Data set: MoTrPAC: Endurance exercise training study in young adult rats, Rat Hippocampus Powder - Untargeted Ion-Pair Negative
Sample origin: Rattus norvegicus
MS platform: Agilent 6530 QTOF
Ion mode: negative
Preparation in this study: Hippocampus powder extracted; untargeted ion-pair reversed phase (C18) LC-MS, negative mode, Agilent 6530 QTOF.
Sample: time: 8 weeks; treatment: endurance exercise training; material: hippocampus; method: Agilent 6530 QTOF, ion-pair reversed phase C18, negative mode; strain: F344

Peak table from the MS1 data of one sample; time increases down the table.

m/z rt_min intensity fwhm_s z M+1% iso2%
415.322 16.80 1.1e3 9 - - -
729.593 16.81 2.0e3 17 - - -
930.565 16.81 1.3e3 22 - - -
848.524 16.83 3.1e3 20 - - -
458.332 16.83 1.9e3 8 1 39 -
877.554 16.83 1.1e3 15 - - -
1017.480 16.85 2.0e3 37 1 66 -
929.557 16.85 1.3e3 7 - - -
817.569 16.88 2.0e3 22 - - -
513.992 16.88 1.1e3 12 - - -
776.569 16.88 1.1e3 33 - - -
1083.025 16.90 2.4e3 9 2 79 -
484.277 16.90 1.9e3 10 1 44 -
1094.015 16.90 1.5e3 7 2 81 -
141.017 16.90 1.3e3 38 - - -
915.532 16.91 1.7e3 14 - - -
793.581 16.93 1.8e3 15 - - -
777.575 16.93 1.5e3 38 1 78 -
613.384 16.93 1.3e3 12 - - -
1105.469 16.95 3.8e3 42 - - -
791.520 16.95 2.0e3 25 1 60 -
767.561 16.96 3.7e3 37 - - -
793.535 16.96 2.5e3 15 - - -
903.469 16.96 1.7e3 10 2 118 -
904.534 16.96 1.4e3 18 1 50 -
830.520 16.96 1.3e3 39 - - -
1054.229 16.96 1.2e3 6 - - -
917.547 16.96 1.2e3 18 - - -
1018.013 16.98 3.5e3 8 2 117 -
610.408 16.98 1.1e3 9 - - -
817.575 17.00 2.3e3 7 - - -
639.399 17.01 1.9e3 14 - - -
620.200 17.01 1.3e3 10 - - -
532.248 17.03 4.9e3 11 1 29 -
529.274 17.03 4.2e3 10 - - -
835.529 17.03 2.6e3 30 - - -
614.251 17.03 2.6e3 11 - - -
889.523 17.03 1.9e3 18 1 67 -
1067.833 17.03 1.7e3 9 1 67 -
653.504 17.03 1.6e3 8 1 46 -
874.778 17.03 1.5e3 6 - - -
984.820 17.03 1.4e3 11 - - -
759.479 17.03 1.3e3 8 1 66 -
696.253 17.03 1.2e3 9 - - -
781.560 17.03 1.1e3 29 - - -
649.526 17.05 4.6e3 7 1 48 30
425.276 17.05 4.5e3 10 - - -
535.223 17.05 4.0e3 9 1 27 -
613.560 17.05 3.3e3 12 1 62 -
756.500 17.05 3.3e3 7 1 25 -
895.772 17.05 3.1e3 7 1 58 -
510.254 17.05 3.0e3 12 1 35 26
359.295 17.05 2.9e3 9 - - -
735.507 17.05 1.7e3 9 - - -
1070.810 17.05 1.6e3 10 1 56 -
360.300 17.05 1.4e3 6 - - -
757.498 17.05 1.2e3 8 - - -
699.228 17.05 1.2e3 6 - - -
818.531 17.05 1.2e3 14 - - -
507.279 17.06 2.2e3 12 1 45 -
431.227 17.06 2.2e3 13 1 41 -
617.227 17.06 2.2e3 9 - - -
611.278 17.06 2.1e3 7 - - -
538.198 17.06 2.1e3 10 - - -
753.524 17.06 2.0e3 7 1 47 -
731.535 17.06 1.9e3 8 - - -
465.176 17.06 1.8e3 11 - - -
794.539 17.06 1.7e3 14 - - -
873.777 17.06 1.6e3 7 - - -
1012.863 17.06 1.5e3 17 1 78 -
513.229 17.06 1.3e3 10 - - -
428.251 17.08 3.8e3 11 1 41 27
1029.874 17.08 3.5e3 12 1 82 48
652.502 17.08 2.4e3 9 - - -
426.278 17.08 2.3e3 10 - - -
983.816 17.08 2.3e3 10 - - -
467.171 17.08 1.2e3 9 - - -
947.969 17.10 2.1e3 9 2 95 -
832.542 17.10 1.6e3 9 - - -
859.531 17.10 1.2e3 14 - - -
958.966 17.11 2.5e3 6 2 67 -
886.574 17.13 2.2e3 19 - - -
394.257 17.15 2.3e3 8 - - -
1011.859 17.15 2.0e3 14 - - -
615.536 17.15 2.0e3 6 1 46 -
937.478 17.15 1.8e3 13 2 72 -
778.587 17.15 1.5e3 9 - - -
593.552 17.15 1.2e3 6 - - -
572.314 17.15 1.2e3 10 - - -
564.344 17.16 2.4e3 8 1 48 -
957.473 17.16 1.8e3 6 1 62 -
810.496 17.18 1.3e3 24 - - -
833.542 17.18 1.2e3 4 - - -
1105.037 17.19 3.5e3 12 2 121 -
1137.514 17.21 3.5e3 11 2 130 -
1180.002 17.21 1.8e3 11 2 116 -
391.286 17.21 1.7e3 11 - - -
977.912 17.21 1.5e3 7 - - -
944.582 17.21 1.4e3 16 - - -
446.331 17.23 3.7e3 9 1 40 -
